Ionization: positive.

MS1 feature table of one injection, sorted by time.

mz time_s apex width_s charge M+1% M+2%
459.817 336 1.3e1 24 - - -
187.927 336 1.3e1 8 - - -
185.993 336 1.2e1 12 - - -
149.933 336 9.1e0 10 - - -
118.967 337 1.6e1 20 - - -
431.815 337 6.1e0 11 - - -
332.840 338 1.0e1 13 - - -
288.845 338 9.1e0 12 - - -
449.795 338 8.1e0 4 - - -
436.776 338 6.1e0 5 - - -
423.758 338 3.0e0 8 - - -
108.517 339 1.8e1 61 - - -
150.040 340 1.7e1 4 - - -
102.014 340 1.0e1 13 - - -
179.994 340 7.1e0 10 - - -
101.214 340 5.1e0 12 - - -
135.971 341 1.6e1 16 - - -
225.896 341 5.1e0 8 - - -
207.164 342 1.8e1 10 - - -
295.884 342 1.6e1 7 - - -
159.973 343 1.7e1 10 - - -
119.960 343 1.7e1 22 - - -
258.858 343 1.3e1 12 - - -
195.918 343 7.1e0 15 - - -
128.036 343 6.0e0 10 - - -
101.122 343 5.1e0 6 - - -
101.476 343 4.9e0 9 - - -
211.429 344 1.4e1 16 - - -
130.969 344 1.1e1 30 - - -
114.016 344 1.0e1 12 - - -
226.874 344 8.1e0 8 - - -
100.195 345 8.5e0 9 - - -
101.100 345 7.1e0 6 - - -
149.029 345 5.1e0 9 - - -
101.331 345 5.1e0 9 - - -
101.285 345 4.1e0 12 - - -
128.953 346 2.4e1 9 - - -
270.864 346 1.1e1 6 - - -
373.035 346 9.1e0 8 - - -
382.850 346 9.1e0 11 - - -
331.819 346 8.9e0 9 - - -
181.931 346 6.1e0 14 - - -
135.930 346 5.1e0 7 - - -
136.977 346 4.1e0 7 - - -
108.963 347 2.5e1 10 - - -
289.842 348 1.3e1 7 - - -
185.930 348 6.1e0 9 - - -
121.956 348 6.0e0 10 - - -
116.970 349 2.1e1 14 - - -
339.833 349 8.1e0 18 - - -
401.743 349 8.1e0 5 - - -
102.130 349 8.1e0 10 - - -
112.962 349 8.1e0 10 - - -
109.514 349 8.1e0 10 - - -
291.895 350 1.6e1 8 - - -
171.149 350 1.1e1 8 - - -
180.002 350 6.1e0 6 - - -
333.823 351 8.1e0 4 - - -
108.907 351 8.1e0 7 - - -
133.932 352 8.1e0 18 - - -
211.434 353 1.2e1 20 - - -
284.911 353 6.1e0 9 - - -
166.470 353 4.1e0 7 - - -
103.010 353 3.0e0 4 - - -
159.961 354 1.1e1 14 - - -
187.978 354 1.0e1 6 - - -
294.871 354 9.1e0 8 - - -
190.922 354 7.1e0 11 - - -
329.821 355 1.5e1 8 - - -
446.773 355 1.0e1 7 - - -
109.971 356 2.4e1 60 - - -
155.974 356 2.3e1 10 - - -
114.963 356 2.2e1 7 - - -
112.959 356 1.1e1 9 - - -
328.841 356 1.0e1 7 - - -
184.928 356 7.1e0 8 - - -
391.280 357 8.1e0 4 - - -
130.007 357 8.1e0 12 - - -
100.119 357 8.0e0 24 - - -
149.992 358 6.2e0 17 - - -
147.958 359 1.8e1 13 - - -
103.965 359 1.3e1 17 - - -
297.861 359 1.1e1 6 - - -
165.989 359 1.0e1 10 - - -
460.813 359 7.1e0 8 - - -
152.972 359 6.1e0 6 - - -
234.100 360 2.5e1 4 - - -
116.975 360 1.6e1 17 - - -
185.988 360 1.3e1 19 - - -
443.775 360 9.1e0 11 - - -
327.826 360 8.3e0 9 - - -
238.895 360 6.1e0 8 - - -
119.016 360 6.1e0 8 - - -
174.959 360 4.1e0 10 - - -
202.131 361 1.9e1 4 - - -
272.886 361 1.4e1 10 - - -
147.933 361 1.3e1 11 - - -
145.052 361 9.1e0 4 - - -
151.985 361 7.1e0 8 - - -
106.912 361 6.1e0 6 - - -
179.070 362 7.1e0 12 - - -
226.871 362 4.1e0 11 - - -
118.963 363 1.6e1 12 - - -
477.825 363 8.1e0 10 - - -
291.888 364 1.6e1 9 - - -
304.856 364 1.4e1 4 - - -
100.155 364 6.2e0 7 - - -
100.673 364 5.1e0 10 - - -
105.962 364 4.1e0 6 - - -
119.960 365 2.0e1 19 - - -
252.863 365 1.3e1 16 - - -
146.965 365 1.2e1 6 - - -
102.014 365 1.0e1 20 - - -
269.862 365 9.1e0 4 - - -
106.993 365 7.1e0 17 - - -
102.958 366 1.7e1 6 - - -
187.926 366 1.2e1 12 - - -
341.831 366 1.0e1 8 - - -
159.972 366 9.6e0 8 - - -
101.474 367 7.1e0 4 - - -
302.872 368 2.2e1 16 - - -
223.990 368 1.5e1 17 - - -
255.862 368 1.3e1 11 - - -
285.849 368 1.0e1 9 - - -
101.072 368 7.1e0 7 - - -
130.972 369 8.8e0 9 - - -
238.903 369 7.1e0 6 - - -
223.069 369 6.1e0 8 - - -
111.977 370 1.1e1 7 - - -
100.855 370 8.9e0 12 - - -
163.101 371 6.4e0 9 - - -
100.623 373 8.1e0 13 - - -
297.087 373 8.1e0 14 - - -
391.283 373 7.1e0 6 - - -
139.119 373 5.1e0 12 - - -
108.914 373 4.1e0 7 - - -
300.864 374 2.3e1 12 - - -
108.518 374 2.1e1 12 - - -
211.430 374 1.1e1 20 - - -
127.972 374 9.6e0 7 - - -
236.941 374 9.1e0 10 - - -
100.249 374 8.1e0 5 - - -
109.518 374 7.1e0 15 - - -
100.931 374 6.1e0 7 - - -
184.925 375 1.0e1 8 - - -
448.768 375 8.1e0 16 - - -
190.919 375 6.8e0 9 - - -
144.967 376 1.3e1 7 - - -
106.907 376 8.1e0 5 - - -
468.728 376 5.1e0 7 - - -
102.963 377 1.4e1 12 - - -
185.991 377 1.2e1 11 - - -
114.016 377 9.1e0 18 - - -
327.827 377 7.1e0 16 - - -
112.958 379 1.2e1 9 - - -
406.756 379 7.4e0 5 - - -
171.148 379 7.1e0 7 - - -
102.128 379 6.1e0 8 - - -
447.792 379 5.1e0 7 - - -
130.972 380 1.3e1 26 - - -
294.873 380 1.2e1 6 - - -
599.123 381 1.4e1 4 - - -
102.011 381 1.2e1 8 - - -
100.299 381 8.6e0 8 - - -
402.739 381 5.9e0 7 - - -
101.186 381 5.1e0 4 - - -
116.967 382 1.9e1 10 - - -
151.986 382 7.1e0 10 - - -
163.105 382 6.1e0 11 - - -
156.987 383 2.5e1 9 - - -
257.861 383 1.7e1 10 - - -
191.141 383 1.5e1 6 - - -
243.885 383 1.5e1 8 - - -
146.958 383 1.2e1 5 - - -
442.768 383 9.2e0 9 - - -
459.810 384 1.4e1 11 - - -
185.991 384 1.2e1 11 - - -
165.990 384 1.1e1 11 - - -
297.092 384 1.0e1 10 - - -
273.893 384 6.1e0 5 - - -
101.098 384 6.1e0 6 - - -
290.823 384 3.0e0 6 - - -
155.971 385 2.0e1 10 - - -
161.973 385 1.2e1 15 - - -
402.753 385 8.1e0 5 - - -
308.897 385 7.6e0 4 - - -
199.927 385 5.1e0 15 - - -
266.889 386 1.5e1 7 - - -
113.515 386 6.1e0 14 - - -
274.908 386 5.1e0 10 - - -
188.983 387 1.0e1 5 - - -
111.965 387 6.2e0 13 - - -
170.099 387 3.0e0 7 - - -
124.959 388 2.1e1 14 - - -
155.975 389 1.9e1 20 - - -
300.872 390 2.2e1 13 - - -
124.963 390 2.1e1 17 - - -
119.963 390 1.8e1 21 - - -
258.870 390 1.4e1 7 - - -
405.744 390 1.1e1 7 - - -
